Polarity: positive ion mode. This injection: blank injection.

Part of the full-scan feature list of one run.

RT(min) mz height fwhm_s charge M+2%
20.17 203.081 7.5e3 22 - -
20.20 127.050 1.1e4 111 - -
20.20 218.949 1.1e4 26 - -
20.20 167.101 7.7e3 41 - -
20.20 102.013 7.3e3 22 - -
20.24 212.104 2.4e4 34 - -
20.24 105.070 1.0e4 24 - -
20.24 133.086 8.8e3 53 - -
20.24 185.165 7.5e3 53 - -
20.24 114.111 7.4e3 30 - -
20.28 124.041 2.8e4 51 - -
20.28 162.091 9.4e3 19 - -
20.28 210.930 6.5e3 17 - -
20.31 158.190 7.4e3 15 - -
20.35 162.045 1.3e4 168 - -
20.38 122.081 9.5e4 174 - -
20.38 127.075 1.3e4 66 - -
20.38 164.971 1.3e4 140 - -
20.38 188.092 8.7e3 32 - -
20.38 237.184 8.6e3 23 - -
20.38 243.218 7.1e3 24 - -
20.42 143.011 1.6e4 154 - -
20.42 140.071 1.2e4 185 - -
20.42 246.170 1.1e4 73 - -
20.42 182.077 9.9e3 73 - -
20.42 124.059 9.8e3 28 - -
20.42 185.092 8.9e3 17 - -
20.42 332.148 7.4e3 10 - -
20.45 179.064 9.7e3 172 - -
20.45 365.206 8.9e3 28 - -
20.45 429.278 8.6e3 43 - -
20.45 111.044 7.8e3 34 - -
20.49 97.040 1.2e5 45 - -
20.49 121.101 1.6e4 60 - -
20.49 212.024 1.2e4 130 - -
20.49 216.123 1.1e4 47 - -
20.49 685.202 1.1e4 19 - -
20.49 211.133 1.0e4 53 - -
20.49 119.118 7.8e3 19 - -
20.49 106.972 7.7e3 19 - -
20.49 178.993 7.4e3 17 - -
20.52 182.024 3.1e4 355 - -
20.52 351.937 1.9e4 34 - -
20.52 134.081 1.3e4 72 - -
20.52 145.019 1.2e4 142 - -
20.52 121.029 1.1e4 60 - -
20.52 140.034 9.0e3 28 - -
20.56 124.097 2.2e4 24 - -
20.56 212.084 2.2e4 17 - -
20.56 140.971 1.9e4 75 - -
20.56 271.151 9.3e3 56 - -
20.56 142.106 7.1e3 32 - -
20.60 346.981 1.2e4 176 - -
20.60 244.154 1.2e4 102 - -
20.60 197.117 1.0e4 13 - -
20.60 538.162 9.5e3 21 - -
20.60 359.204 9.2e3 13 - -
20.60 656.252 8.8e3 51 - -
20.63 221.017 1.6e4 163 - -
20.63 122.547 1.4e4 19 - -
20.63 98.060 1.2e4 26 - -
20.63 151.112 1.1e4 34 - -
20.63 247.096 1.0e4 81 - -
20.63 111.117 1.0e4 157 - -
20.63 241.180 1.0e4 77 - -
20.67 138.055 1.3e4 128 - -
20.67 206.102 1.2e4 47 - -
20.67 159.121 1.1e4 21 - -
20.67 210.100 1.0e4 32 - -
20.67 188.164 9.7e3 41 - -
20.67 143.048 9.1e3 13 - -
20.67 198.185 8.9e3 13 - -
20.67 87.092 8.8e3 26 - -
20.67 174.084 8.8e3 28 - -
20.67 133.097 8.4e3 17 - -
20.67 218.139 7.5e3 13 - -
20.70 119.086 1.3e4 21 - -
20.70 269.247 9.2e3 13 - -
20.70 212.128 8.7e3 17 - -
20.70 98.072 7.7e3 64 - -
20.70 114.055 7.6e3 15 - -
20.74 102.128 1.3e5 32 - -
20.74 212.105 3.1e4 45 - -
20.74 118.091 1.8e4 24 - -
20.74 249.185 7.1e3 17 - -
20.74 142.061 6.6e3 15 - -
20.77 612.182 1.2e4 45 - -
20.77 134.096 1.0e4 32 - -
20.77 89.060 9.9e3 30 - -
20.77 110.105 9.6e3 45 - -
20.77 198.112 9.0e3 22 - -
20.81 445.164 2.7e4 194 - -
20.81 188.948 1.0e4 34 - -
20.81 112.062 9.7e3 36 - -
20.81 98.097 9.4e3 30 - -
20.81 199.096 7.1e3 30 - -
20.81 183.992 6.6e3 30 - -
20.88 119.040 9.4e4 77 - -
20.88 211.169 9.2e3 24 - -
20.92 124.041 2.7e4 68 - -
20.92 258.206 1.2e4 162 - -
20.92 164.070 6.8e3 15 - -
20.95 374.903 1.7e4 129 - -
20.95 183.010 8.7e3 15 - -
20.95 225.184 8.4e3 34 - -
20.99 215.094 1.7e4 167 - -
20.99 171.138 1.5e4 45 - -
20.99 159.102 1.1e4 51 - -
20.99 185.092 9.7e3 36 - -
20.99 418.893 9.6e3 19 - -
20.99 113.060 9.3e3 62 - -
20.99 179.010 8.9e3 34 - -
20.99 209.165 8.8e3 23 - -
20.99 222.148 8.0e3 26 - -
20.99 99.081 6.8e3 26 - -
20.99 204.123 6.7e3 13 - -
20.99 216.196 6.4e3 24 - -
21.03 147.055 7.1e3 15 - -
21.06 257.153 8.1e4 194 - -
21.06 280.983 1.6e4 137 - -
21.06 164.136 1.1e4 64 - -
21.06 206.154 9.9e3 21 - -
21.06 179.118 9.8e3 15 - -
21.10 180.044 1.2e5 736 1 -
21.10 212.109 1.2e4 70 - -
21.10 159.121 1.1e4 53 - -
21.10 359.204 8.6e3 15 - -
21.10 120.066 8.0e3 43 - -
21.10 153.127 7.9e3 23 - -
21.10 199.108 7.1e3 10 - -
21.13 119.086 1.2e4 53 - -
21.13 254.063 1.0e4 38 - -
21.13 178.993 1.0e4 32 - -
21.13 124.059 9.2e3 25 - -
21.13 188.092 9.0e3 66 - -
21.13 172.169 8.8e3 19 - -
21.13 538.163 8.5e3 21 - -
21.17 270.148 8.9e4 160 - -
21.17 423.182 2.5e4 115 - -
21.17 159.157 9.8e3 23 - -
21.17 223.096 8.5e3 36 - -
21.17 111.044 8.4e3 41 - -
21.17 192.174 8.1e3 36 - -
21.20 284.196 1.1e4 38 - -
21.24 223.169 1.0e4 60 - -
21.24 143.048 9.6e3 30 - -
21.24 198.185 6.5e3 34 - -
21.27 123.055 1.1e5 73 - -
21.27 149.060 1.9e4 96 - -
21.27 144.043 1.3e4 215 - -
21.27 157.122 9.7e3 15 - -
21.27 149.128 8.3e3 27 - -
21.27 98.097 7.4e3 19 - -
21.31 212.106 3.3e4 93 - -
21.31 536.165 2.7e4 253 - -
21.31 122.006 2.5e4 602 - -
21.31 151.123 1.2e4 45 - -
21.31 227.139 1.1e4 145 - -
21.31 105.070 1.1e4 56 - -
21.31 375.937 1.0e4 21 - -
21.31 251.200 8.9e3 26 - -
21.34 285.181 1.3e4 79 - -
21.34 282.972 1.3e4 142 - -
21.34 164.143 7.1e3 21 - -
21.38 229.143 1.2e4 107 - -
21.38 87.092 9.5e3 34 - -
21.38 142.097 8.1e3 30 - -
21.41 102.128 1.3e5 21 - -
21.41 97.040 1.1e5 26 - -
21.41 91.055 1.6e4 34 - -
21.41 218.949 1.2e4 135 - -
21.41 199.096 1.1e4 28 - -
21.41 222.148 9.3e3 19 - -
21.41 182.139 8.8e3 17 - -
21.41 196.013 8.6e3 19 - -
21.41 164.070 8.2e3 17 - -
21.45 144.065 1.1e4 100 - -
21.49 164.971 1.0e4 38 - -
21.49 196.170 9.2e3 19 - -
21.49 198.112 8.0e3 21 - -
21.49 137.050 7.8e3 32 - -
21.49 184.112 6.6e3 21 - -
21.52 197.017 5.8e4 271 - -
21.52 219.983 2.1e4 62 - -
21.52 122.547 1.6e4 17 - -
21.52 216.123 9.7e3 26 - -
21.52 179.010 9.0e3 17 - -
21.52 181.097 9.0e3 15 - -
21.52 215.128 7.9e3 21 - -
21.56 214.099 4.1e4 159 - -
21.56 275.091 1.7e4 41 - -
21.56 371.315 8.6e3 28 - -
21.56 255.231 8.3e3 28 - -
21.59 271.151 1.1e4 43 - -
21.59 126.103 9.2e3 32 - -
21.59 183.138 8.2e3 30 - -
21.59 429.279 7.6e3 26 - -
21.59 206.102 7.4e3 17 - -
21.63 141.113 1.2e5 56 - -
21.63 91.055 1.9e4 19 - -
21.63 212.109 1.2e4 34 - -
21.63 176.139 6.9e3 34 - -
21.66 212.084 2.7e4 49 - -
21.66 401.246 9.2e3 22 - -
21.66 124.059 8.7e3 19 - -
21.66 170.154 7.1e3 17 - -
21.70 168.102 1.1e4 64 - -
21.70 85.077 1.1e4 26 - -
21.70 182.077 9.3e3 80 - -
21.70 140.011 8.8e3 30 - -
21.70 258.170 7.8e3 13 - -
21.70 156.081 7.1e3 19 - -
21.70 114.128 7.0e3 13 - -
21.70 213.112 5.7e3 9 - -
21.74 96.056 9.0e3 39 - -
21.74 179.118 7.9e3 24 - -
21.77 195.983 1.2e4 172 - -
21.77 159.157 1.1e4 36 - -
21.81 113.060 1.0e4 36 - -
21.81 272.222 8.1e3 28 - -
21.84 166.064 4.8e4 392 - -
21.84 157.122 9.6e3 15 - -
21.84 129.091 8.4e3 52 - -
21.84 272.185 6.3e3 11 - -
21.84 228.159 6.2e3 17 - -
21.88 152.128 3.0e4 280 - -
21.88 226.180 1.1e4 107 - -
21.88 612.182 9.5e3 93 - -
21.88 174.149 8.7e3 36 - -
21.88 218.138 8.5e3 41 - -
21.88 111.044 8.4e3 26 - -
21.88 164.971 7.6e3 43 - -
21.88 181.097 6.0e3 19 - -
21.92 91.055 1.7e4 11 - -
21.92 102.013 1.2e4 135 - -
21.92 119.086 1.2e4 24 - -
21.92 186.944 1.1e4 99 - -
21.92 127.050 1.0e4 28 - -
21.92 321.912 8.7e3 52 - -
21.92 206.190 8.5e3 13 - -
21.92 192.102 8.4e3 15 - -
21.95 212.084 2.7e4 68 - -
21.95 173.017 2.4e4 146 - -
21.95 537.165 1.5e4 214 - -
21.95 195.977 1.1e4 74 - -
21.95 158.190 9.0e3 67 - -
21.95 170.056 8.6e3 32 - -
21.95 173.100 8.0e3 19 - -
21.95 216.195 8.0e3 60 - -
21.95 179.106 7.1e3 28 - -
21.95 144.066 6.5e3 15 - -
21.95 146.060 6.1e3 15 - -
21.99 135.102 6.4e4 389 - -
21.99 124.041 3.4e4 34 - -
21.99 163.029 1.6e4 164 - -
21.99 147.113 9.6e3 26 - -
21.99 227.175 7.1e3 17 - -
21.99 154.049 6.2e3 24 - -
22.02 274.994 2.7e4 189 - -
22.02 215.973 1.3e4 52 - -
22.02 247.096 9.9e3 19 - -
22.02 96.056 7.3e3 32 - -
22.06 118.091 1.3e4 47 - -
22.06 284.197 6.9e3 32 - -
22.09 174.001 1.4e4 170 - -
22.09 199.096 1.2e4 58 - -
22.09 188.164 1.1e4 103 - -
22.09 171.993 8.0e3 11 - -
22.09 196.170 7.6e3 24 - -
22.09 98.097 7.3e3 45 - -
22.09 686.201 7.3e3 11 - -
22.13 97.992 4.3e4 393 - -
22.13 161.050 2.1e4 237 - -
22.13 216.123 1.1e4 65 - -
22.13 246.170 9.9e3 34 - -
22.13 143.048 8.9e3 67 - -
22.13 212.024 6.2e3 15 - -
22.16 255.195 1.3e4 152 - -
22.16 102.034 1.2e4 50 - -
22.16 162.045 1.1e4 52 - -
22.20 124.087 1.1e5 17 - -
22.20 91.055 1.8e4 34 - -
22.20 165.070 1.5e4 203 - -
22.20 119.086 9.7e3 17 - -
22.20 257.967 9.0e3 32 - -
22.20 258.156 8.8e3 37 - -
22.20 120.024 7.7e3 39 - -
22.20 206.190 7.5e3 39 - -
22.24 163.075 1.4e4 199 - -
22.24 181.048 1.1e4 95 - -
22.24 260.997 9.8e3 39 - -
22.24 214.984 9.3e3 43 - -
22.24 237.185 5.7e3 15 - -
22.27 254.063 1.1e4 58 - -
22.27 159.102 8.2e3 56 - -
22.27 188.092 8.0e3 28 - -
22.27 206.102 7.5e3 18 - -
22.31 95.061 1.1e5 17 1 -
22.31 160.133 1.1e4 67 - -
22.31 538.162 8.4e3 22 - -
22.34 84.058 1.1e4 86 - -
22.34 147.055 7.2e3 24 - -
22.38 545.998 7.5e3 18 - -
22.42 82.014 1.0e4 62 - -
22.42 186.185 7.2e3 26 - -
22.45 375.937 1.1e4 63 - -
22.45 157.170 7.9e3 15 - -
22.49 124.087 1.2e5 13 - -
22.49 122.547 1.9e4 37 - -
22.49 178.993 8.9e3 58 - -
22.49 171.993 8.6e3 26 - -
22.49 126.103 7.3e3 24 - -
22.49 274.944 5.6e3 22 - -
22.53 419.315 1.6e4 107 - -
22.53 127.050 8.6e3 11 - -
22.53 111.044 8.1e3 43 - -
22.53 107.086 7.4e3 22 - -
22.53 247.096 7.1e3 17 - -
22.53 114.055 6.4e3 26 - -
22.53 656.251 5.9e3 13 - -
22.56 273.960 2.4e4 220 - -
22.56 149.117 1.9e4 240 - -
22.56 180.003 1.3e4 150 - -
22.56 118.091 1.1e4 24 - -
22.56 114.128 8.2e3 15 - -
22.56 142.006 6.0e3 22 - -
22.56 225.184 6.0e3 20 - -
22.60 119.040 1.1e5 118 - -
22.60 198.001 4.3e4 284 - -
22.60 85.077 7.2e3 41 - -
22.60 148.087 7.0e3 28 - -
22.60 179.118 6.3e3 17 - -
22.60 223.109 5.7e3 15 - -
22.63 250.994 1.8e4 148 - -
22.63 212.110 9.2e3 26 - -
22.63 686.201 6.8e3 9 - -
22.63 186.185 6.6e3 13 - -
22.63 162.091 6.4e3 24 - -
22.67 251.978 1.3e4 22 - -
22.67 142.052 7.1e3 33 - -
22.71 174.084 8.2e3 41 - -
22.74 545.997 7.0e3 9 - -
22.78 141.051 5.4e4 246 - -
22.78 291.068 2.0e4 50 - -
22.78 330.169 1.4e4 68 - -
22.78 178.159 9.8e3 15 - -
22.78 179.010 9.7e3 13 - -
22.78 102.034 8.2e3 11 - -
22.78 98.060 7.6e3 11 - -
22.78 118.090 7.5e3 13 - -
22.81 135.102 6.2e4 90 - -
22.81 137.984 4.2e4 426 - -
22.81 157.028 1.6e4 125 - -
22.81 197.008 1.4e4 154 - -
22.81 280.121 1.3e4 39 - -
22.81 140.067 8.7e3 15 - -
22.81 332.149 8.0e3 24 - -
22.81 200.968 7.4e3 13 - -
22.85 102.055 3.9e4 269 - -
22.85 274.057 1.7e4 30 - -
22.85 251.200 1.2e4 73 - -
22.89 208.934 1.2e4 19 - -
22.89 177.148 1.2e4 98 - -
22.92 185.154 2.2e4 35 - -
22.92 405.199 2.2e4 20 - -
22.92 213.185 2.2e4 21 - -
22.92 353.206 2.2e4 12 - -
22.92 199.133 1.8e4 13 - -
22.92 255.195 1.5e4 32 - -
22.92 241.216 1.5e4 31 - -
22.95 173.136 9.7e4 173 - -
22.95 173.081 9.4e4 412 - -
22.95 339.264 7.1e4 10 - -
22.95 199.180 6.6e4 93 - -
22.95 383.217 5.8e4 18 - -
22.95 172.152 5.2e4 105 - -
22.95 199.169 4.7e4 52 - -
22.95 230.175 3.6e4 39 - -
22.95 243.218 3.5e4 10 - -
22.95 191.164 3.2e4 113 - -
22.95 205.086 3.2e4 26 - -
22.95 304.248 3.0e4 46 - -
22.95 91.055 3.0e4 14 - -
22.95 365.206 3.0e4 16 - -
22.95 327.008 2.8e4 108 - -
22.95 293.222 2.7e4 10 - -
22.95 202.144 2.7e4 76 - -
22.95 253.179 2.5e4 39 - -
22.95 167.107 2.4e4 221 - -
22.95 258.242 2.4e4 10 - -
22.95 220.133 2.2e4 24 - -
22.95 242.211 2.1e4 12 - -
22.95 216.159 1.8e4 66 - -
22.95 272.258 1.7e4 14 - -
22.95 294.206 1.7e4 8 - -
22.95 241.179 1.7e4 12 - -
22.95 232.154 1.6e4 29 - -
22.95 171.138 1.6e4 102 - -
22.95 225.196 1.6e4 22 - -
22.95 197.117 1.4e4 16 - -
